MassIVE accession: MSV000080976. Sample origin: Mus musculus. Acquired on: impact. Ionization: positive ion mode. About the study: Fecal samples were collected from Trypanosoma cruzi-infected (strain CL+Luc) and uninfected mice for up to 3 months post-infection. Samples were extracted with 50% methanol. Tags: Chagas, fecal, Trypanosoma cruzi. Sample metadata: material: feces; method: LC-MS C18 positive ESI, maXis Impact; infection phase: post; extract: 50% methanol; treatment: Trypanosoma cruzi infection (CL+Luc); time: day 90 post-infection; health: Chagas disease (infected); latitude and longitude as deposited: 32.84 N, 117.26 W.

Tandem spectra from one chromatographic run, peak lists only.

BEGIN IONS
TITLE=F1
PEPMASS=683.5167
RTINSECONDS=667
447.2927 100
505.3344 89
679.4588 89
467.3105 75
621.4160 75
389.2503 73
409.2685 67
117.0951 65
438.2885 64
563.3754 63
496.3299 56
525.3508 47
380.2472 46
175.1360 46
END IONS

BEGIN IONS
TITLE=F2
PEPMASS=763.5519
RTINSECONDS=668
117.0951 100
175.1369 88
563.3776 50
233.1778 48
447.2941 47
679.4551 46
157.1256 42
468.2986 38
99.0856 38
505.3307 37
760.1775 37
739.4749 36
467.3091 36
389.2509 35
END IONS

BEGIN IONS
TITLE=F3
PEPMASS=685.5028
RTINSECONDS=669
447.2950 100
679.4604 87
505.3365 81
563.3760 78
621.4194 77
389.2530 73
117.0954 63
175.1366 61
438.2902 60
409.2687 57
467.3124 57
496.3338 51
380.2492 49
680.4636 36
END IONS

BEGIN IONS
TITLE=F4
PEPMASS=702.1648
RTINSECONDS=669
431.2825 100
489.3244 99
433.2790 97
438.2902 95
467.3122 93
117.0954 92
447.2945 91
665.4443 89
460.3034 88
389.2513 87
402.2629 83
679.4602 83
409.2689 80
563.3777 79
END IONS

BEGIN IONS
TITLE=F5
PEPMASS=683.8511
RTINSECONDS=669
447.2951 100
679.4621 88
467.3102 84
621.4196 79
505.3359 79
438.2903 78
389.2529 64
409.2693 64
563.3785 62
380.2492 62
496.3326 59
175.1367 55
117.0957 53
525.3535 42
END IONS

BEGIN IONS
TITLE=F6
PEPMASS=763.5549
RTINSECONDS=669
175.1368 100
117.0955 95
447.2923 67
99.0861 60
679.4625 59
737.5024 54
233.1777 54
505.3332 54
157.1274 53
439.2815 46
760.5209 45
115.0806 45
468.3008 41
621.4200 40
END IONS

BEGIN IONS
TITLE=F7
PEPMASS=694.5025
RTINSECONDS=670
117.0959 100
505.3352 73
175.1366 68
447.2935 60
433.2782 56
491.3219 51
679.4601 50
621.4137 49
563.3774 49
607.4036 47
665.4443 43
157.1252 41
375.2357 41
233.1778 40
END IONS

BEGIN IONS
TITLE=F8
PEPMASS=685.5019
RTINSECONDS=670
447.2955 100
505.3373 92
679.4650 86
563.3788 83
621.4205 78
389.2538 67
467.3127 67
438.2909 65
409.2705 65
117.0962 59
496.3336 51
175.1373 44
380.2490 43
438.7915 38
END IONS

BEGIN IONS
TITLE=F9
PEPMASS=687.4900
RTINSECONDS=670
447.2952 100
467.3129 100
409.2707 97
679.4630 97
438.2909 95
621.4193 90
505.3374 84
389.2534 82
563.3778 73
496.3326 73
380.2489 72
117.0960 62
525.3548 55
175.1372 47
END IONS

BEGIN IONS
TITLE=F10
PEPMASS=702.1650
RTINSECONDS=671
431.2840 100
438.2923 98
460.3034 96
447.2954 94
679.4628 91
409.2710 88
489.3264 80
433.2798 79
402.2627 78
505.3373 77
117.0957 76
467.3119 76
389.2546 74
491.3235 73
END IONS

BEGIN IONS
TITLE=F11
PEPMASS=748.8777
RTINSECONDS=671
117.0959 100
175.1378 70
447.2966 60
505.3360 47
737.5048 47
233.1792 46
679.4658 45
99.0854 41
563.3762 40
621.4218 39
475.3092 37
695.4564 37
389.2543 37
157.1268 36
END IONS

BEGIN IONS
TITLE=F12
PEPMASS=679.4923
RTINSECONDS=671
447.2964 100
505.3380 93
117.0953 79
389.2532 66
175.1375 63
563.3781 62
621.4223 57
438.2918 42
467.3131 41
233.1796 40
496.3328 37
409.2711 32
108.0914 30
380.2502 27
END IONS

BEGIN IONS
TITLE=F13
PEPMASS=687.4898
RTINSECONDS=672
447.2947 100
679.4610 94
438.2901 84
467.3112 83
409.2688 79
505.3356 75
389.2533 73
621.4189 72
496.3322 67
563.3796 67
380.2490 53
117.0958 51
525.3534 51
496.8348 42
END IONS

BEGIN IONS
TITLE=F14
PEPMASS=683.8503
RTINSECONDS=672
447.2948 100
679.4606 98
621.4206 90
505.3364 85
409.2694 83
438.2904 79
467.3112 76
563.3771 75
389.2531 71
496.3332 64
117.0958 64
380.2498 51
175.1367 51
525.3527 46
END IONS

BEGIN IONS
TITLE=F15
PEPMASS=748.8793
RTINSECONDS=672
117.0949 100
175.1375 82
233.1795 70
447.2949 66
505.3337 62
446.2891 61
737.5093 57
475.3068 57
389.2500 56
405.2472 56
679.4619 55
409.2712 52
637.4136 52
621.4179 52
END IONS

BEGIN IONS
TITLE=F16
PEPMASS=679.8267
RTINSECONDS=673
447.2948 100
505.3377 94
563.3763 82
117.0953 79
175.1370 74
389.2537 74
621.4189 71
409.2698 56
380.2490 54
467.3120 53
438.2910 49
496.3319 43
233.1786 43
115.0805 35
END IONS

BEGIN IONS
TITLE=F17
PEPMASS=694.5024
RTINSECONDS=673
117.0959 100
175.1368 84
505.3367 68
692.4672 58
621.4201 56
433.2795 56
389.2508 56
563.3793 55
447.2935 53
549.3606 53
233.1785 51
607.4023 50
679.4622 49
157.1269 48
END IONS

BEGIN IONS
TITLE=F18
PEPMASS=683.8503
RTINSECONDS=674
447.2935 100
679.4576 99
621.4172 90
505.3336 86
409.2683 79
438.2887 78
389.2515 78
563.3760 74
496.3311 65
467.3102 64
117.0953 60
380.2477 56
175.1358 49
525.3503 47
END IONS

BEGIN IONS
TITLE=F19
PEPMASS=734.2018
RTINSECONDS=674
117.0949 100
687.1363 87
175.1363 86
679.4574 76
453.2947 74
482.3155 69
621.4165 69
419.2619 67
563.3754 66
447.2921 66
395.2525 65
687.4693 63
389.2551 60
709.4672 60
END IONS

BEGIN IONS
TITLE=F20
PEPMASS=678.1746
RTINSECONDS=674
447.2922 100
117.0951 89
175.1364 79
505.3346 79
438.2888 78
467.3105 70
621.4178 68
389.2509 67
409.2681 66
563.3718 63
496.3313 58
380.2473 55
674.6999 49
438.7909 47
END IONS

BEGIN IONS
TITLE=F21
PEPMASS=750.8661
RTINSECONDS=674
446.2863 100
117.0954 95
505.3294 92
447.2932 89
389.2532 88
504.3270 86
417.2662 85
475.3061 79
679.4587 79
175.1370 73
737.5029 71
637.4094 71
563.3784 69
621.4141 68
END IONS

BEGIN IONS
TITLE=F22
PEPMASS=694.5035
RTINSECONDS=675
117.0951 100
175.1374 74
692.4670 67
389.2531 61
563.3757 60
99.0851 52
505.3311 51
157.1254 50
665.4418 48
679.4576 48
491.3161 48
621.4139 48
438.2905 48
447.2940 47
END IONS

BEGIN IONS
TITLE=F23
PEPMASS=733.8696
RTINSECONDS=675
117.0945 100
175.1355 74
447.2914 70
679.4578 70
424.2713 68
505.3325 68
419.2576 68
438.2882 66
621.4120 65
540.3555 63
389.2488 59
651.4270 59
157.1258 58
99.0846 57
END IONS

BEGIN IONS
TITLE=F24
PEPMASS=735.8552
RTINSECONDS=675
447.2899 100
117.0949 96
679.4553 95
419.2588 95
482.3127 94
438.2862 94
453.2929 92
687.1330 88
511.3314 86
175.1350 85
409.2667 82
467.3073 80
424.2746 79
477.3013 79
END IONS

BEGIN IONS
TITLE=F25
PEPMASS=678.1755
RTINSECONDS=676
447.2908 100
505.3331 80
674.9485 77
438.2867 72
175.1360 72
467.3083 66
674.6972 65
117.0943 64
389.2498 63
409.2675 61
563.3727 60
496.3279 59
380.2464 54
233.1771 50
END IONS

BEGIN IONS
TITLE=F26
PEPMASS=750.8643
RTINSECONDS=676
117.0954 100
417.2612 89
475.3050 87
447.2910 85
446.2837 80
409.2667 78
504.3252 78
505.3324 75
737.4985 73
621.4132 72
438.2867 71
467.3067 71
679.4551 70
388.2410 70
END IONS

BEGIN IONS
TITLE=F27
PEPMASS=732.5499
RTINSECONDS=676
117.0955 100
175.1354 93
482.3141 79
453.2925 75
447.2911 72
505.3337 69
395.2510 68
709.4672 66
424.2729 63
389.2493 62
511.3357 60
621.4167 58
419.2616 57
563.3741 57
END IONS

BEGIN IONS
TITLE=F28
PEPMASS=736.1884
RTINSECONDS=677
482.3164 100
453.2937 100
447.2943 100
424.2739 97
117.0954 91
438.2891 83
380.2471 82
505.3355 74
511.3373 73
467.3097 72
679.4623 70
709.4698 69
409.2690 68
395.2524 68
END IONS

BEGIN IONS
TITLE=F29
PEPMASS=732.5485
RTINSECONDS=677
117.0959 100
175.1368 82
447.2921 82
505.3366 76
511.3389 73
424.2726 72
482.3139 72
453.2946 71
709.4715 69
409.2680 65
438.2878 64
563.3746 63
679.4587 59
419.2610 58
END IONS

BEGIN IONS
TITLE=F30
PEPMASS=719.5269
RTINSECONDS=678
716.4897 100
117.0949 99
716.8288 88
447.2924 69
563.3754 69
621.4159 69
716.1525 68
433.2787 67
505.3361 67
679.4565 63
701.4784 61
491.3177 59
431.2806 58
717.1545 56
END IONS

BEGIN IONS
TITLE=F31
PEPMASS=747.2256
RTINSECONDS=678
175.1358 100
446.2866 93
117.0950 85
447.2945 80
505.3351 74
409.2668 72
475.3066 69
496.3329 67
679.4626 67
389.2536 65
504.3276 64
438.2916 64
621.4189 64
463.2879 63
END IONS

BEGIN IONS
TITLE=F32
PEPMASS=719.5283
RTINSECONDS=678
117.0958 100
716.4932 94
505.3375 85
175.1380 80
679.4612 78
621.4213 71
447.2944 69
563.3795 68
433.2807 67
491.3219 62
409.2693 59
431.2853 56
549.3624 55
460.3037 53
END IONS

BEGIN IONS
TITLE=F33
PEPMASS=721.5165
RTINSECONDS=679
447.2944 100
467.3103 94
431.2795 87
438.2890 85
117.0959 84
389.2555 82
505.3366 78
409.2719 77
433.2788 75
460.3044 72
496.3344 70
175.1373 70
402.2617 66
679.4655 65
END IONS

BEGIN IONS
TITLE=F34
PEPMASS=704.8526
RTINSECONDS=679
701.8156 100
702.1501 60
701.4811 59
702.4847 29
686.8065 22
687.1398 19
447.2941 10
702.8203 10
687.4730 9
505.3384 8
679.4601 8
703.2277 7
389.2545 7
117.0956 6
END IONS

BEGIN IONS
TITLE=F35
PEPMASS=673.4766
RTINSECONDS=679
117.0957 100
175.1381 83
505.3337 71
115.0808 54
447.2935 52
621.4130 51
99.0853 49
389.2523 49
157.1268 48
233.1781 41
133.0892 40
108.0907 40
563.3742 38
89.0657 37
END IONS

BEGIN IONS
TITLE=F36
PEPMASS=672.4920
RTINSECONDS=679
175.1378 100
117.0962 79
87.0497 67
99.0856 53
670.4480 49
540.3553 44
621.4205 44
511.3421 43
669.4383 43
447.2919 42
453.2936 40
670.9398 40
504.3296 39
108.0901 39
END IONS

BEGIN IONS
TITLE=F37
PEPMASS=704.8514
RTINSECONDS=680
701.8135 100
701.4808 54
702.1482 46
702.4827 30
687.1378 27
686.8031 25
447.2933 19
496.3322 15
679.4594 15
621.4186 15
438.2918 14
117.0960 13
467.3100 13
505.3383 12
END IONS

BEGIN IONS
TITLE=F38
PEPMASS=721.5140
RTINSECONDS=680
438.2905 100
433.2791 95
460.3026 90
447.2942 87
505.3365 87
402.2623 80
117.0954 80
409.2698 78
496.3308 77
431.2838 76
621.4176 74
679.4591 74
467.3133 72
563.3774 67
END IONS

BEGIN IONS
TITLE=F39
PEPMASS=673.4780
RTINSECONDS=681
117.0951 100
175.1359 91
108.0908 67
621.4152 56
233.1791 56
447.2902 56
505.3291 53
157.1269 52
563.3796 47
389.2532 47
87.0489 39
99.0858 39
89.0651 39
133.0902 37
END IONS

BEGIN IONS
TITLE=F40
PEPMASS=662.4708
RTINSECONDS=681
117.0966 100
175.1367 83
660.1865 76
659.9405 74
381.2400 58
548.3538 55
609.3817 55
446.2857 53
447.2892 53
526.3476 51
475.3070 48
157.1254 46
562.3690 46
89.0655 44
END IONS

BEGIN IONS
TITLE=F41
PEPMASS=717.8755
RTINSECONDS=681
117.0958 100
447.2951 86
175.1372 77
460.3025 71
438.2899 70
489.3224 68
505.3330 67
665.4458 67
389.2521 66
431.2832 64
467.3110 64
433.2798 64
679.4603 63
518.3446 63
END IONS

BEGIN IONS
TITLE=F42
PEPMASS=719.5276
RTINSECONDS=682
117.0956 100
175.1370 77
433.2782 70
447.2940 67
505.3354 67
431.2816 61
621.4183 60
665.4454 57
467.3129 56
460.3015 56
679.4594 54
489.3235 54
496.3345 51
549.3629 51
END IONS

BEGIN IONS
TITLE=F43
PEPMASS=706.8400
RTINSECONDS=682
687.1376 100
686.8042 91
409.2694 88
467.3111 87
505.3353 86
447.2943 85
679.4591 85
438.2895 82
496.3307 72
389.2529 71
687.4738 68
621.4189 66
117.0954 65
380.2474 64
END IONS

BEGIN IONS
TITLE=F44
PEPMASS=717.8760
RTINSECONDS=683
117.0955 100
175.1366 96
489.3236 94
409.2686 90
447.2951 87
402.2614 85
431.2840 81
460.3008 79
467.3097 79
665.4425 77
679.4606 75
563.3759 73
438.2914 73
433.2766 71
END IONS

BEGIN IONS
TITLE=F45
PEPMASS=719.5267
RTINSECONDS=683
117.0955 100
505.3358 90
175.1368 82
447.2939 82
563.3784 80
431.2807 79
491.3208 73
467.3085 73
460.3020 72
665.4435 71
433.2799 71
679.4608 69
438.2889 68
409.2702 65
END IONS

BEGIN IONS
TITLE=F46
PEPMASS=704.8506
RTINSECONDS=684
447.2946 100
438.2891 87
679.4599 86
505.3352 76
467.3105 74
701.8148 73
409.2686 70
621.4196 70
389.2518 67
563.3799 67
117.0958 66
496.3319 65
175.1365 54
380.2488 54
END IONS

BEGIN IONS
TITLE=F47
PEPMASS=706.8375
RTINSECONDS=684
438.2898 100
447.2950 96
679.4605 94
409.2695 94
467.3099 91
380.2490 82
505.3354 82
389.2525 80
496.3307 80
621.4185 70
525.3536 65
117.0957 60
563.3780 59
467.8126 54
END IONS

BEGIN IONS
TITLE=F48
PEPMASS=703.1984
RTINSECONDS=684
447.2935 100
438.2902 95
467.3101 92
409.2691 91
621.4166 85
505.3355 84
563.3782 82
679.4604 82
389.2524 75
496.3332 75
525.3503 59
117.0952 57
701.4794 56
175.1371 51
END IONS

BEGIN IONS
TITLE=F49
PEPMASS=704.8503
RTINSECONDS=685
447.2946 100
505.3361 98
467.3115 96
679.4611 93
621.4185 88
563.3770 88
438.2903 87
409.2682 81
389.2533 78
117.0955 72
496.3320 66
380.2489 54
175.1363 52
525.3528 50
END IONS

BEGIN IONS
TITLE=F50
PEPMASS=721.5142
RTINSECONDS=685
460.3032 100
467.3111 93
489.3231 89
409.2695 85
438.2906 84
431.2816 76
679.4593 74
402.2618 72
447.2934 71
433.2793 71
117.0959 70
518.3446 63
563.3778 61
491.3217 58
END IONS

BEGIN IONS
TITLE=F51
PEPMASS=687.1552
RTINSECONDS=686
447.2942 100
467.3122 94
438.2928 94
685.4594 92
679.4632 90
409.2701 86
621.4193 85
505.3331 81
117.0960 76
563.3773 72
389.2512 71
496.3300 63
525.3508 53
380.2481 51
END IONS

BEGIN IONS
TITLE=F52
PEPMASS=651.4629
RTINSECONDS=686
117.0950 100
648.9227 96
461.2916 95
548.3570 95
467.3072 94
490.3128 89
133.0893 89
519.3380 85
649.4267 85
569.3812 82
410.2589 81
446.2888 76
504.3309 75
555.3680 74
END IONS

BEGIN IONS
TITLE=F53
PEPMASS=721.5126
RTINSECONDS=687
431.2824 100
460.3038 98
447.2954 92
409.2709 88
489.3243 83
467.3125 83
438.2934 81
402.2617 81
117.0965 80
518.3476 66
373.2415 64
679.4601 63
621.4209 62
433.2785 62
END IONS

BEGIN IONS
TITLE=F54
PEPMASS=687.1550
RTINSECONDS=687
685.4579 100
679.4645 94
447.2953 85
467.3140 81
389.2524 76
496.3347 74
505.3359 71
438.2909 67
117.0958 64
525.3583 59
409.2715 55
621.4206 51
175.1377 50
380.2514 48
END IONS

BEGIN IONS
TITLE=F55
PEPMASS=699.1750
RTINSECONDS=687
117.0961 100
447.2945 97
505.3364 90
621.4203 76
679.4630 72
563.3774 69
467.3113 68
389.2541 66
438.2898 64
175.1366 64
409.2696 63
233.1784 45
380.2505 44
496.3328 43
END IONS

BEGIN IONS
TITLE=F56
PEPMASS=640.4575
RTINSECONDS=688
417.2701 100
453.2940 97
511.3359 93
490.3155 93
638.1851 87
489.3199 86
526.3448 86
637.4252 85
547.3613 83
540.8563 81
115.0811 81
475.3037 80
525.3606 76
468.3044 75
END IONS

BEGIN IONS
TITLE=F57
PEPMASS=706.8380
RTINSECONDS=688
438.2914 100
447.2947 98
409.2707 93
467.3112 93
679.4623 87
496.3331 86
621.4193 77
505.3372 74
525.3530 72
389.2537 69
563.3782 64
380.2487 63
438.7933 59
467.8136 56
END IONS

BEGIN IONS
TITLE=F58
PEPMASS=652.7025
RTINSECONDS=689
467.3125 100
133.0908 95
489.3204 86
431.2805 80
438.2884 67
468.3096 67
403.2568 65
402.2641 64
511.3341 63
496.3284 60
525.3574 59
555.3658 59
584.3865 58
453.2949 57
END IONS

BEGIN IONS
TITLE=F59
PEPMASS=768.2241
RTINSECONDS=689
175.1362 100
117.0954 88
505.3347 82
621.4203 80
475.3099 78
447.2945 76
389.2529 75
438.2925 69
721.1644 67
737.5055 66
533.3488 66
463.2916 65
157.1272 64
720.8253 63
END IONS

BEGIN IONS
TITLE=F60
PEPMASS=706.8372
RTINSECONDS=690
438.2906 100
467.3114 92
447.2947 85
409.2705 80
679.4619 78
496.3328 75
621.4190 70
505.3369 70
389.2534 67
380.2492 66
525.3533 64
563.3783 59
117.0960 52
438.7919 52
END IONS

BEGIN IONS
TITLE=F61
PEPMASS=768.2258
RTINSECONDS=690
117.0953 100
99.0858 68
175.1364 65
409.2724 59
679.4591 59
505.3383 55
157.1269 52
621.4200 51
737.4982 51
389.2574 50
562.3730 49
504.3265 48
475.3112 47
446.2894 46
END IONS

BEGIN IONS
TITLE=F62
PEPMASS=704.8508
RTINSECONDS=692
447.2950 100
679.4617 100
467.3106 96
438.2908 90
505.3365 87
621.4197 85
409.2692 80
563.3786 74
496.3330 70
389.2531 70
117.0962 67
525.3546 56
380.2506 49
554.3754 43
END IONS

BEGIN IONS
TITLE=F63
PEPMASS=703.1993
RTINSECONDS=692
447.2961 100
467.3118 94
438.2910 93
505.3375 86
409.2705 86
679.4618 80
496.3319 78
621.4202 72
563.3777 72
389.2537 67
380.2490 54
525.3546 51
117.0958 47
496.8329 44
END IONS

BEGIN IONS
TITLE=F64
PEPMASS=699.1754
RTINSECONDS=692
447.2962 100
117.0957 96
621.4185 91
505.3369 90
563.3785 75
175.1370 74
389.2537 73
409.2693 72
467.3121 68
679.4606 66
438.2894 65
496.3326 52
233.1784 47
380.2502 44
END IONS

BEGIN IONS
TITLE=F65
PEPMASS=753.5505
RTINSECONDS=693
117.0960 100
706.4879 89
706.1501 77
482.3171 75
175.1366 69
706.8226 69
505.3358 65
737.5054 64
186.1272 63
496.3267 57
447.2947 56
380.2506 55
438.2915 55
157.1272 54
END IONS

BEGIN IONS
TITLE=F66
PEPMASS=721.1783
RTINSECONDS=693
117.0955 100
679.4606 100
389.2520 97
447.2916 97
467.3116 94
505.3361 86
460.3028 84
438.2916 78
496.3316 77
563.3788 72
409.2715 70
489.3254 68
375.2383 67
607.4016 67
END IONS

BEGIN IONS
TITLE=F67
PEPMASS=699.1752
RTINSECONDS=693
447.2947 100
117.0960 89
505.3381 89
679.4604 78
621.4216 73
563.3793 70
389.2534 68
409.2706 67
438.2921 65
175.1373 63
467.3134 56
496.3318 51
233.1787 49
380.2472 44
END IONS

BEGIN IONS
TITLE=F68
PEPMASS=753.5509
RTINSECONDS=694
706.1511 100
117.0964 100
706.4863 91
467.3122 89
453.2950 85
424.2766 78
511.3373 77
737.5022 76
175.1369 76
447.2937 74
482.3136 71
563.3806 69
186.1289 66
409.2684 65
END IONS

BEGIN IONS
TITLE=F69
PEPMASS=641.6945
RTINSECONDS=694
438.2879 100
447.2921 71
389.2516 65
621.4156 65
489.3255 60
117.0956 54
496.3340 51
431.2852 51
467.3065 51
639.4044 49
349.1869 49
525.3544 48
554.3661 46
402.2616 45
END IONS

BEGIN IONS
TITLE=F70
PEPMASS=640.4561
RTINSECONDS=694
496.3334 100
431.2814 92
467.3048 85
157.1281 84
117.0948 83
525.3555 79
438.2898 77
447.2890 77
133.0905 74
534.3442 72
505.3385 71
496.8343 70
389.2450 65
380.2473 65
END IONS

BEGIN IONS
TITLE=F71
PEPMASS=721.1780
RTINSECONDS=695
438.2944 100
447.2949 90
409.2702 83
467.3108 83
117.0959 80
505.3368 76
679.4619 76
175.1377 59
389.2544 59
563.3790 58
621.4216 54
496.3326 49
525.3548 46
380.2484 45
END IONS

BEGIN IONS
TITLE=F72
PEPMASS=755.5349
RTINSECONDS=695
706.4890 100
453.2968 98
482.3164 97
447.2942 88
706.1487 86
424.2765 78
438.2935 77
737.5038 77
175.1374 74
117.0959 72
706.8222 72
409.2697 71
467.3130 67
540.3548 66
END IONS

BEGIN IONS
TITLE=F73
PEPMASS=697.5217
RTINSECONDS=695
447.2949 100
438.2923 91
505.3356 82
117.0956 81
467.3128 79
409.2725 71
389.2568 69
380.2496 67
175.1377 63
496.3341 62
621.4182 61
679.4620 55
563.3790 54
525.3539 52
END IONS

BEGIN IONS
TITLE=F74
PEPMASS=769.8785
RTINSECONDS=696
737.5049 100
117.0966 81
496.3309 80
175.1381 80
467.3157 79
446.2905 76
504.3302 75
621.4159 73
706.1539 70
409.2716 68
475.3102 67
505.3357 65
679.4594 63
389.2540 61
END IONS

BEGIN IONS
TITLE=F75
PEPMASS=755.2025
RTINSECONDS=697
482.3159 100
447.2935 93
409.2678 93
453.2977 88
511.3401 83
117.0948 83
706.4854 81
175.1372 79
496.3319 78
395.2539 77
467.3131 76
505.3394 76
540.3590 75
737.5043 72
END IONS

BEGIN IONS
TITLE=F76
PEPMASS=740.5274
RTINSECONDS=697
431.2837 100
409.2684 97
438.2913 90
402.2616 85
737.5063 84
460.3051 82
679.4623 81
467.3129 81
433.2785 80
621.4196 77
489.3224 76
186.1286 74
496.3338 73
447.2935 72
END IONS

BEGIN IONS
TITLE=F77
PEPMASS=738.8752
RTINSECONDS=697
117.0957 100
175.1363 93
438.2933 72
489.3271 71
505.3373 70
607.4070 69
409.2682 66
621.4240 65
460.3041 62
447.2953 61
563.3768 60
723.4902 59
431.2829 57
679.4559 56
END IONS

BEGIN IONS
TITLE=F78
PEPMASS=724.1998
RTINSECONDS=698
721.1623 100
720.8281 62
721.4957 57
721.8330 33
706.1509 32
706.4875 32
438.2896 17
409.2704 17
447.2933 16
679.4674 15
505.3391 15
496.3340 15
563.3771 14
621.4218 14
END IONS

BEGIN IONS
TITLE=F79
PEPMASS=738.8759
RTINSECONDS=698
117.0956 100
467.3122 89
447.2935 68
460.3036 66
175.1371 66
491.3238 66
505.3361 66
402.2620 64
489.3215 62
409.2705 61
679.4642 59
389.2521 58
433.2773 56
621.4209 55
END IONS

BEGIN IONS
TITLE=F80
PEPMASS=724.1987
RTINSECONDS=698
721.1638 100
720.8266 69
721.4963 63
706.4866 42
706.1533 41
438.2905 37
721.8317 34
621.4203 31
447.2937 31
467.3117 30
505.3363 29
496.3335 27
409.2706 27
389.2531 26
END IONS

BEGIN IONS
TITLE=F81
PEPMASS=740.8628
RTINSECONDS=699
431.2833 100
438.2914 95
489.3239 91
467.3113 88
409.2706 87
460.3020 80
737.5021 79
679.4604 74
723.4863 70
402.2606 67
496.3339 66
433.2769 66
117.0950 63
380.2484 62
END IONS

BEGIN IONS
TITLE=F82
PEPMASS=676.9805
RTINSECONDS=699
117.0954 100
175.1377 75
447.2928 61
676.9748 58
525.3491 53
133.0911 51
505.3311 51
555.3619 51
548.3535 47
497.3232 46
410.2660 45
526.3464 45
388.2475 45
389.2510 45
END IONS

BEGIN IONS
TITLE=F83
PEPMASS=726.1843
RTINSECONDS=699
706.1537 100
706.4859 97
438.2909 77
706.8220 73
409.2702 66
467.3103 65
496.3311 63
505.3365 57
447.2954 56
389.2542 56
525.3527 54
621.4196 47
679.4597 47
117.0957 44
END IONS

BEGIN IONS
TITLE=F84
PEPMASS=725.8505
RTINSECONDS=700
467.3105 100
438.2906 99
706.1522 97
706.4877 92
409.2712 86
447.2943 78
505.3361 68
389.2536 64
679.4593 64
496.3335 64
563.3759 62
380.2495 60
525.3546 58
621.4185 58
END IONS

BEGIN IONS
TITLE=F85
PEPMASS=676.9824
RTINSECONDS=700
117.0963 100
409.2682 67
468.2973 52
642.4304 50
475.3102 48
89.0662 47
389.2481 46
438.2916 45
424.2781 44
333.1942 44
563.3693 44
613.4086 43
592.3803 41
115.0811 40
END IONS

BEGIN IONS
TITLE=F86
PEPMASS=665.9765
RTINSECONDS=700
663.6905 100
226.9533 68
663.4388 68
482.3176 60
175.1373 59
446.2834 56
117.0961 55
533.3465 55
525.3523 50
663.9464 46
562.3759 45
403.2533 45
562.8839 44
99.0849 43
END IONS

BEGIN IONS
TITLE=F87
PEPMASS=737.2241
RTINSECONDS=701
460.3043 100
117.0963 82
489.3214 78
447.2955 73
431.2838 72
438.2916 72
467.3113 64
621.4172 60
547.3655 59
389.2562 58
175.1373 57
402.2628 55
518.3470 54
505.3358 54
END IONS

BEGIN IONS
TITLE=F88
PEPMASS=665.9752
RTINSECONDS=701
117.0955 100
417.2676 82
402.2603 68
663.6925 66
504.3347 64
175.1367 63
533.3478 63
115.0806 61
133.0913 60
475.3054 59
99.0859 58
664.4447 57
663.9371 56
467.3116 55
END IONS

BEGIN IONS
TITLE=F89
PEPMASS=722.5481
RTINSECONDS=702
438.2914 100
467.3119 94
679.4611 88
496.3326 86
447.2934 84
409.2713 79
621.4191 70
389.2529 65
117.0957 65
563.3777 64
505.3355 63
380.2490 60
525.3530 59
175.1374 48
END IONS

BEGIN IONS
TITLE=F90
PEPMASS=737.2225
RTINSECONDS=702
117.0960 100
438.2900 93
489.3242 81
460.3032 80
431.2844 80
467.3117 77
402.2621 75
447.2947 74
723.4873 72
518.3470 71
409.2691 68
621.4180 67
505.3356 67
175.1369 66
END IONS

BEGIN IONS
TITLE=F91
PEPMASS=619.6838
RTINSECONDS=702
447.2958 100
438.2949 98
490.3159 86
525.8616 68
617.4119 67
403.2508 65
439.2838 65
467.8103 65
461.3060 64
496.3313 62
573.3575 62
496.8284 61
617.9089 61
525.3546 59
END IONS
